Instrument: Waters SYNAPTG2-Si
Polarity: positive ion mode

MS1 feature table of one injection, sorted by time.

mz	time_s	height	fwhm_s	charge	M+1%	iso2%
319.152	97	4.2e3	5	-	-	-
334.149	97	2.1e3	5	-	-	-
424.174	98	1.1e4	5	2	33	-
287.246	98	7.5e3	5	-	-	-
200.765	98	5.5e3	25	-	-	-
300.131	98	4.2e3	4	-	-	-
414.159	98	3.4e3	6	2	34	-
273.108	98	2.8e3	5	-	-	-
385.094	98	2.6e3	23	-	-	-
123.054	98	2.0e3	5	-	-	-
174.968	98	1.7e3	27	-	-	-
283.117	98	1.5e3	7	-	-	-
485.233	98	1.4e3	27	2	63	-
153.038	98	1.3e3	27	-	-	-
265.024	99	1.2e4	37	-	-	-
110.008	99	5.4e3	40	-	-	-
188.076	99	3.1e3	4	-	-	-
309.140	99	3.0e3	4	-	-	-
341.102	99	2.2e3	7	-	-	-
266.034	99	2.1e3	16	-	-	-
170.062	99	1.7e3	4	-	-	-
248.447	99	1.5e3	16	-	-	-
155.072	99	1.3e3	5	-	-	-
100.112	100	4.1e3	5	-	-	-
378.187	100	2.7e3	5	-	-	-
286.891	101	5.5e3	27	-	-	-
200.546	101	2.6e3	24	-	-	-
287.141	102	3.4e3	12	-	-	-
291.803	102	1.7e3	8	-	-	-
358.154	102	1.7e3	5	2	32	-
446.208	102	1.5e3	20	2	56	-
110.060	102	1.2e3	7	-	-	-
169.134	103	4.4e3	5	-	-	-
294.118	103	4.1e3	12	-	-	-
124.054	103	3.4e3	6	-	-	-
109.076	103	3.1e3	6	-	-	-
191.540	103	1.4e3	25	-	-	-
147.558	103	1.3e3	5	-	-	-
147.057	104	7.2e3	5	-	-	-
323.824	104	6.2e3	29	3	33	-
305.134	104	2.1e3	7	2	27	-
262.120	105	8.9e3	7	3	53	-
287.393	105	1.3e3	26	-	-	-
378.664	106	1.0e4	6	-	-	-
252.778	106	7.5e3	5	-	-	-
397.692	106	3.4e3	41	2	30	-
295.120	106	3.1e3	7	-	-	-
233.983	106	2.1e3	31	-	-	-
238.588	106	1.4e3	6	-	-	-
157.096	106	1.2e3	6	-	-	-
335.146	107	2.5e3	5	1	20	-
288.127	109	8.5e3	9	-	-	-
280.996	111	5.8e3	22	-	-	-
224.129	111	5.0e3	5	-	-	-
370.136	111	2.5e3	5	-	-	-
328.150	111	2.1e3	8	-	-	-
154.067	111	1.5e3	5	-	-	-
167.092	112	6.9e3	5	-	-	-
283.129	114	7.4e3	5	-	-	-
284.136	114	6.8e3	5	-	-	-
285.144	114	4.6e3	4	-	-	-
330.166	114	3.6e3	4	-	-	-
257.439	114	1.8e3	9	3	48	-
351.825	115	9.0e3	5	3	57	-
385.654	115	5.9e3	4	2	31	-
269.600	115	5.6e3	5	2	29	-
357.304	115	3.7e3	5	-	-	-
357.247	115	3.5e3	5	-	-	-
258.044	115	3.4e3	5	1	16	-
132.011	115	3.2e3	5	-	-	-
230.049	115	2.9e3	9	-	-	-
345.821	115	2.3e3	5	3	61	-
527.235	115	2.0e3	7	2	49	-
174.991	115	2.0e3	10	-	-	-
263.284	115	1.5e3	4	-	-	-
217.067	115	1.4e3	6	-	-	-
255.081	115	1.4e3	4	-	-	-
294.806	115	1.4e3	7	-	-	-
86.006	115	1.4e3	5	-	-	-
339.818	115	1.2e3	4	-	-	-
263.237	115	1.2e3	5	-	-	-
141.102	115	1.2e3	4	-	-	-
268.124	116	4.1e3	7	-	-	-
438.170	116	4.0e3	5	2	44	-
159.013	116	2.6e3	10	-	-	-
200.767	116	1.8e3	14	-	-	-
466.147	116	1.6e3	4	2	38	-
290.141	116	1.3e3	7	-	-	-
341.134	117	2.6e3	3	-	-	-
299.125	117	1.5e3	4	-	-	-
357.106	117	1.4e3	4	-	-	-
296.140	118	1.4e3	4	-	-	-
314.141	118	1.4e3	8	2	33	-
203.052	119	1.1e4	13	-	-	-
94.064	119	5.9e3	5	-	-	-
391.184	119	5.2e3	6	2	31	-
119.064	119	4.8e3	5	-	-	-
402.185	119	3.6e3	8	-	-	-
420.196	119	3.2e3	5	-	-	-
77.038	119	2.6e3	5	-	-	-
95.048	119	1.4e3	6	-	-	-
77.013	119	1.3e3	4	-	-	-
129.102	119	1.2e3	5	-	-	-
93.056	119	1.2e3	5	-	-	-
105.044	119	1.2e3	5	-	-	-
317.135	121	1.7e3	5	-	-	-
139.052	122	7.4e3	8	-	-	-
282.011	122	1.2e3	43	-	-	-
242.084	123	4.2e3	6	-	-	-
387.142	123	2.3e3	5	-	-	-
192.159	123	2.0e3	5	-	-	-
206.153	124	1.1e4	9	2	21	-
376.124	124	3.0e3	5	1	13	-
257.438	124	1.8e3	8	3	41	-
385.655	124	1.7e3	5	-	-	-
217.067	125	4.7e3	5	-	-	-
447.198	125	1.8e3	4	-	-	-
144.021	126	1.4e3	5	-	-	-
122.061	129	1.2e4	5	1	7	-
94.065	129	3.2e3	5	-	-	-
216.123	129	1.7e3	8	-	-	-
152.067	129	1.7e3	5	-	-	-
429.676	129	1.7e3	8	2	40	-
244.118	129	1.5e3	8	-	-	-
274.456	129	1.4e3	20	3	45	-
287.124	130	2.3e3	9	-	-	-
313.141	131	7.5e3	6	1	10	-
333.167	133	1.0e4	4	1	11	-
137.046	133	2.8e3	5	-	-	-
258.080	133	2.6e3	5	-	-	-
286.786	133	1.5e3	8	-	-	-
285.120	133	1.4e3	7	-	-	-
129.102	134	8.8e3	5	1	6	-
192.158	134	6.1e3	5	-	-	-
342.137	136	3.0e3	6	2	32	-
364.151	136	2.3e3	5	2	22	-
123.056	137	4.7e3	5	-	-	-
134.117	139	4.6e3	4	-	-	-
527.242	139	1.2e3	11	3	125	-
346.162	140	1.4e3	6	1	32	-
134.059	141	6.4e3	4	-	-	-
449.178	142	2.4e3	6	-	-	-
426.185	143	1.2e4	6	2	33	-
492.030	143	4.3e3	5	1	22	-
284.458	143	3.6e3	6	3	43	-
329.638	143	2.2e3	6	2	31	-
171.150	144	7.6e3	6	1	8	-
278.455	144	6.2e3	7	3	41	-
302.130	144	2.4e3	5	1	33	-
224.129	145	2.7e3	41	-	-	-
102.127	145	1.2e3	5	-	-	-
258.121	147	2.6e3	5	-	-	-
246.128	147	1.4e3	16	-	-	-
349.146	148	3.7e3	5	2	28	-
430.168	148	3.1e3	8	2	48	-
287.116	148	2.2e3	6	3	75	-
354.141	148	1.7e3	5	-	-	-
330.167	149	3.7e3	6	-	-	-
285.280	149	1.7e3	150	1	20	-
240.111	150	2.5e3	6	-	-	-
124.086	150	1.9e3	6	-	-	-
167.079	153	2.8e3	6	-	-	-
405.187	153	1.5e3	8	-	-	-
246.132	154	1.7e3	7	-	-	-
167.117	156	1.8e3	6	-	-	-
99.091	156	1.5e3	5	-	-	-
357.145	156	1.3e3	9	2	39	-
312.112	159	5.4e3	8	1	9	-
294.102	159	4.7e3	11	1	11	7
492.223	159	2.5e3	6	-	-	-
360.504	159	1.3e3	20	-	-	-
279.677	160	1.5e3	5	-	-	-
413.056	161	4.0e3	5	-	-	-
280.097	162	2.4e3	68	-	-	-
237.135	162	1.8e3	6	-	-	-
109.039	163	3.9e3	5	-	-	-
186.956	163	1.3e3	19	-	-	-
397.166	164	1.6e3	6	-	-	-
121.039	165	1.1e4	5	1	5	-
110.059	165	2.3e3	5	-	-	-
93.045	165	1.2e3	6	-	-	-
346.125	166	2.7e3	6	-	-	-
313.144	166	1.8e3	7	-	-	-
315.156	167	2.0e3	5	-	-	-
214.918	168	1.4e3	120	-	-	-
181.025	169	5.1e3	4	-	-	-
551.998	170	3.4e3	5	1	32	-
367.165	171	2.5e3	9	2	23	-
301.497	172	9.9e3	6	-	-	-
284.136	172	7.0e3	6	-	-	-
285.144	172	5.9e3	5	1	14	-
492.031	172	3.5e3	5	1	34	19
366.913	172	3.4e3	7	2	37	-
301.633	172	2.5e3	6	3	44	-
418.219	172	2.3e3	5	1	17	-
302.561	172	1.3e3	4	-	-	-
327.137	173	1.6e3	6	-	-	-
179.553	175	2.2e3	5	2	25	-
282.313	176	3.8e3	5	-	-	-
293.108	176	2.1e3	5	1	29	-
